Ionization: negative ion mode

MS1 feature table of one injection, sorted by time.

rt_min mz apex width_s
0.06 218.867 1.2e1 6
0.06 115.923 3.0e0 3
0.07 173.873 1.5e1 5
0.07 180.894 5.1e0 5
0.08 146.939 1.6e1 5
0.08 180.840 4.1e0 4
0.09 183.011 1.8e1 5
0.09 217.856 1.3e1 4
0.09 172.859 4.1e0 3
0.10 206.967 2.4e1 3
0.11 162.983 1.9e1 11
0.11 186.872 3.0e0 5
0.12 307.843 1.1e1 4
0.12 144.952 5.1e0 3
0.12 160.886 4.9e0 5
0.12 611.139 3.0e0 11
0.14 105.934 6.1e0 3
0.15 100.931 4.1e0 3
0.16 174.875 9.1e0 4
0.17 180.973 4.1e0 9
0.19 217.860 8.1e0 8
0.19 206.974 2.3e1 3
0.19 183.013 1.8e1 3
0.19 146.937 1.7e1 7
0.20 138.007 3.0e0 5
0.21 190.927 1.5e1 3
0.21 103.922 8.1e0 7
0.23 146.897 6.1e0 5
0.23 128.924 5.1e0 4
0.23 105.933 4.1e0 5
0.24 134.989 1.3e1 5
0.25 190.920 1.7e1 4
0.25 178.847 6.4e0 4
0.27 101.948 7.9e0 3
0.28 173.870 1.5e1 6
0.28 160.896 5.7e0 8
0.29 340.836 2.0e0 5
0.29 462.749 2.0e0 4
0.30 116.924 1.5e1 13
0.31 178.979 1.2e1 4
